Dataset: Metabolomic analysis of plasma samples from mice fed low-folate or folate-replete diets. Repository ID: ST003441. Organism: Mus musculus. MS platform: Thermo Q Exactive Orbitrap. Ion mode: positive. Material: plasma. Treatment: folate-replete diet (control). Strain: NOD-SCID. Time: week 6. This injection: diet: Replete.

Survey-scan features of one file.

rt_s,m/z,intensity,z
372,118.086,2.2e8,1
372,137.046,5.7e7,-
372,291.070,8.2e6,1
372,269.088,6.8e6,-
372,559.150,1.3e6,-
373,307.044,3.5e6,-
373,114.091,2.5e6,-
375,86.096,2.5e7,-
377,119.090,1.2e7,-
377,198.087,3.2e6,-
377,118.091,1.3e6,-
379,141.066,3.3e6,1
379,473.178,2.3e6,1
380,109.063,3.4e6,-
380,248.149,1.8e6,-
383,150.058,6.3e7,1
383,133.032,3.1e7,1
383,138.049,1.5e7,-
383,104.053,9.6e6,1
383,151.062,3.5e6,1
383,834.599,1.4e6,1
384,118.065,3.3e6,1
385,141.066,5.1e6,-
385,109.063,4.3e6,-
385,123.055,2.6e6,-
385,155.069,1.4e6,-
386,188.071,1.4e8,1
386,205.097,7.0e7,1
386,156.072,3.3e7,-
386,146.060,7.7e6,1
386,227.079,5.8e6,1
386,144.081,4.1e6,1
386,159.092,4.0e6,1
386,164.092,3.5e6,1
386,152.054,3.0e6,-
386,132.081,2.6e6,-
386,170.060,1.7e6,1
386,158.068,1.6e6,-
386,102.055,1.5e6,-
386,243.053,1.3e6,1
387,409.187,1.4e6,1
392,117.091,2.8e6,-
392,114.091,2.5e6,-
393,104.053,3.6e6,-
394,73.065,3.5e6,-
394,125.071,2.0e6,-
394,878.103,1.8e6,-
400,144.982,6.0e6,1
400,73.065,3.8e6,-
400,117.091,2.6e6,-
400,125.071,2.1e6,-
400,189.087,1.8e6,1
400,139.050,1.4e6,-
402,112.051,6.9e6,1
402,244.093,3.4e6,-
402,233.915,1.3e6,-
402,231.170,1.2e6,-
403,487.178,2.1e6,1
406,877.936,1.5e6,3
410,118.123,1.4e6,-
411,616.175,3.2e6,1
411,768.907,1.2e6,-
412,139.050,5.2e7,1
412,171.113,3.8e6,1
412,121.040,1.7e6,-
413,135.102,3.5e7,-
413,149.117,1.4e6,-
414,104.071,5.1e6,-
416,769.157,1.2e6,-
418,125.071,1.6e6,-
418,267.059,1.5e6,-
419,104.071,8.8e6,1
419,130.086,6.2e6,-
419,148.097,2.7e6,1
422,157.061,3.9e6,1
424,124.087,2.8e6,-
425,130.086,1.1e7,1
425,72.081,1.1e7,-
425,124.100,2.7e6,-
427,870.846,2.4e6,-
429,89.060,4.7e6,1
429,73.065,3.8e6,-
429,261.144,3.3e6,1
429,295.129,1.4e6,1
432,118.086,1.1e8,1
432,170.092,2.0e7,1
432,77.091,5.5e6,-
432,124.087,4.7e6,1
432,117.091,2.6e6,1
432,870.703,2.2e6,-
433,124.100,1.1e7,-
433,119.090,6.1e6,1
433,870.989,1.6e6,-
435,72.081,3.1e7,1
439,117.091,2.7e6,-
439,872.992,2.5e6,1
439,870.560,1.9e6,-
439,871.132,1.3e6,-
439,117.074,1.2e6,-
440,873.564,1.5e6,-
442,152.057,2.2e6,-
442,284.099,1.2e6,1
443,73.065,3.8e6,-
444,873.135,3.2e6,-
444,873.422,2.2e6,-
444,116.065,1.3e6,-
448,158.154,5.7e6,-
449,116.071,3.4e8,1
449,122.084,6.9e7,-
449,117.074,1.9e7,1
449,70.065,9.0e6,1
449,873.278,3.0e6,-
449,121.081,2.5e6,-
449,872.849,1.9e6,-
449,731.239,1.8e6,1
450,75.076,5.7e6,-
451,135.102,3.8e7,-
451,116.075,2.4e6,1
451,116.104,1.3e6,-
452,158.154,8.2e6,-
457,158.154,8.1e6,1
457,189.123,3.6e6,1
457,119.049,2.8e6,-
457,968.361,2.1e6,-
458,130.068,1.9e6,-
462,165.055,2.0e7,1
462,119.049,4.7e6,1
463,182.081,5.0e7,1
463,136.076,2.4e7,1
463,192.108,2.3e7,-
463,145.100,8.8e6,-
463,123.044,8.2e6,1
463,147.044,4.8e6,1
463,130.068,3.3e6,-
463,968.583,3.0e6,-
463,968.695,3.0e6,-
463,127.076,1.9e6,-
463,970.698,1.7e6,-
463,156.074,1.7e6,-
463,191.105,1.4e6,-
464,174.085,8.1e6,-
464,970.364,1.9e6,-
465,170.092,8.6e6,1
465,968.472,2.4e6,3
465,229.155,2.4e6,1
466,146.980,2.2e6,-
466,970.586,1.6e6,-
468,146.081,1.3e6,-
469,968.917,1.6e6,-
471,970.475,1.6e6,-
471,968.250,1.4e6,-
472,160.133,1.0e7,-
472,273.108,1.8e6,1
472,162.104,1.5e6,-
475,117.091,2.8e6,-
475,676.082,1.7e6,-
476,250.051,2.1e6,-
476,970.253,1.5e6,-
477,162.112,3.5e8,1
477,743.691,1.5e6,-
477,163.110,1.3e6,-
477,969.028,1.2e6,-
478,160.133,2.0e7,1
480,146.118,3.9e6,1
480,162.118,1.9e6,-
482,279.101,2.2e6,-
484,244.129,2.4e6,1
490,203.139,2.3e6,1
490,708.325,1.4e6,-
491,175.108,4.8e6,1
494,144.982,4.6e6,-
494,104.071,2.6e6,-
496,166.053,1.2e7,1
496,188.035,2.4e6,-
496,149.027,1.7e6,-
497,708.277,1.4e6,-
501,247.129,3.5e6,1
502,106.086,5.9e7,-
504,234.077,9.2e6,1
504,88.076,4.8e6,1
506,106.086,6.5e7,1
506,205.068,1.4e6,-
510,259.092,1.6e6,-
513,203.053,8.1e6,1
513,241.129,4.6e6,1
514,174.087,1.8e6,-
515,200.103,1.4e7,1
521,302.071,1.4e7,1
521,301.074,3.6e6,-
524,713.065,1.3e6,-
525,386.146,1.4e7,1
525,385.149,3.4e6,-
525,338.050,1.3e6,-
526,198.097,1.1e7,1
526,180.087,4.9e6,1
526,282.118,2.0e6,-
526,145.050,1.8e6,-
526,252.108,1.6e6,-
526,162.076,1.2e6,-
528,212.095,1.2e8,1
528,85.028,1.8e6,-
529,156.077,6.8e7,-
529,132.077,4.0e7,-
530,120.065,6.9e7,1
530,102.055,1.7e7,1
530,118.079,1.2e7,-
530,74.060,1.1e7,-
530,244.079,4.0e6,-
530,204.056,3.2e6,1
530,107.065,2.0e6,-
530,78.067,1.8e6,-
530,250.051,1.5e6,-
530,602.189,1.2e6,-
531,125.076,9.7e6,-
532,135.101,3.6e7,-
532,73.065,4.2e6,-
532,488.177,2.6e6,-
532,336.087,1.5e6,-
532,95.060,1.3e6,-
535,157.080,1.5e7,1
535,178.059,2.8e6,-
535,164.091,1.7e6,-
536,156.077,2.2e8,1
536,165.088,9.1e7,-
536,110.071,3.2e7,1
536,118.079,2.3e7,-
536,164.085,4.4e6,-
536,157.074,2.7e6,-
536,787.862,1.6e6,-
537,258.110,2.3e8,1
537,280.092,6.9e6,1
537,446.158,1.8e6,-
537,149.117,1.5e6,-
537,263.146,1.5e6,-
537,104.107,1.4e6,-
537,125.000,1.4e6,-
538,132.077,7.2e8,1
538,133.080,3.3e7,1
538,90.055,3.0e7,-
538,133.074,8.8e6,1
538,114.066,3.2e6,-
538,343.164,2.2e6,-
538,184.073,1.9e6,-
538,750.296,1.7e6,-
539,708.421,1.2e6,-
540,132.036,2.9e6,-
540,132.118,2.0e6,-
540,708.276,1.4e6,-
541,90.055,4.3e7,1
541,441.162,5.3e6,1
544,132.066,2.6e7,1
544,94.062,3.0e6,-
544,129.066,2.5e6,-
544,759.211,1.3e6,1
545,458.167,2.5e6,1
545,86.060,1.3e6,-
546,281.029,2.1e6,-
547,391.101,2.1e7,1
547,307.026,5.9e6,1
547,390.105,5.3e6,-
547,244.079,5.2e6,1
547,407.075,2.7e6,1
547,230.096,2.5e6,-
548,203.053,6.7e7,1
550,616.175,2.5e6,-
551,234.077,1.2e7,-
551,386.146,9.3e6,1
551,304.150,6.7e6,1
551,302.070,3.4e6,-
551,198.097,2.3e6,-
551,385.149,2.2e6,-
551,180.087,1.6e6,-
551,306.029,1.4e6,-
552,309.129,4.6e6,1
554,169.058,1.2e7,1
555,189.123,2.2e6,-
556,169.058,2.1e7,1
556,151.048,5.0e6,-
556,114.091,2.5e6,-
556,229.118,2.2e6,-
556,357.107,1.3e6,-
556,132.102,1.2e6,-
558,89.060,4.9e6,-
558,152.032,2.4e6,-
558,185.032,1.5e6,-
559,101.071,8.1e6,1
559,126.022,4.7e6,-
559,171.076,4.5e6,1
559,130.055,2.1e6,-
559,130.054,1.9e6,-
559,147.081,1.9e6,-
560,131.053,1.8e7,1
560,147.082,2.0e6,-
560,762.243,1.3e6,1
561,130.050,3.0e8,1
561,744.727,1.6e6,-
562,147.076,2.8e8,1
562,135.101,3.7e7,-
562,84.044,2.4e7,1
562,148.080,1.5e7,1
562,148.073,2.1e6,-
562,190.119,1.9e6,-
568,126.022,4.0e7,1
569,773.075,1.4e6,1
569,251.036,1.3e6,-
570,133.061,4.6e6,1
570,523.048,1.2e6,1
573,176.103,1.4e6,-
573,148.004,1.3e6,-
573,365.105,1.2e6,-
574,204.134,1.4e6,-
575,155.043,1.5e6,-
576,144.982,4.1e6,-
579,227.114,1.7e6,1
580,203.053,1.8e6,-
583,599.614,3.9e6,3
583,219.097,3.8e6,1
586,234.077,6.7e6,-
587,898.916,4.2e6,2
587,250.051,1.8e6,1
587,606.941,1.7e6,3
587,399.144,1.3e6,1
588,106.050,7.5e6,1
589,118.061,6.7e6,1
589,110.057,2.2e6,-
589,76.039,1.2e6,-
595,154.074,8.5e6,-
595,148.060,6.5e6,1
595,136.064,3.3e6,-
595,214.059,3.1e6,-
596,220.067,1.3e6,-
597,159.076,1.2e8,1
597,176.103,9.2e7,1
597,198.085,2.8e7,1
597,113.071,5.6e6,1
597,115.087,1.8e6,-
597,70.065,1.2e6,-
597,373.180,1.2e6,-
599,135.102,3.6e7,-
599,184.073,6.4e6,1
599,89.060,4.7e6,-
599,114.055,1.2e6,-
601,116.071,1.8e6,-
606,162.076,1.1e7,1
606,144.066,6.1e6,1
607,139.055,2.4e6,-
613,104.107,3.0e7,-
616,286.151,2.1e6,1
619,298.101,1.8e6,1
620,104.107,7.4e7,1
620,276.119,1.2e7,1
620,146.980,1.7e6,-
621,212.043,2.0e6,-
622,205.082,2.5e6,1
622,305.145,1.6e6,1
632,156.077,5.6e6,-
632,250.051,1.8e6,-
636,262.140,2.9e6,1
638,235.092,1.3e6,-
639,241.031,6.2e6,1
639,263.013,2.3e6,-
640,245.038,2.1e6,-
640,249.045,1.5e6,-
644,276.155,4.7e6,1
656,755.660,1.2e6,-
673,798.756,1.3e6,-
673,337.171,1.3e6,-
683,254.161,2.5e6,-
688,203.150,4.7e6,1
694,427.094,6.6e6,1
694,449.076,1.3e6,-
699,370.073,1.7e6,1
701,304.161,3.7e6,1
702,276.155,3.1e6,1
725,619.165,1.7e6,1
725,613.158,1.6e6,1
729,234.077,2.2e6,-
731,135.101,2.7e7,-
736,189.160,2.1e6,1
751,215.016,6.0e6,1
753,191.139,6.9e6,1
753,160.076,2.7e6,1
757,133.097,9.5e6,1
758,116.071,8.0e6,1
758,115.087,2.0e6,1
759,135.101,3.5e7,-
766,137.071,1.6e6,-
776,161.128,3.4e6,1
777,234.077,2.2e6,1
800,130.086,2.6e6,-
801,147.113,2.2e6,-
812,169.095,1.9e6,-
813,148.116,2.0e6,-
813,191.077,1.3e6,-
814,147.113,3.0e7,1
814,130.086,2.5e7,1
818,84.081,2.7e6,-
819,155.127,3.1e6,-
821,137.103,2.4e6,-
828,137.104,1.5e6,-
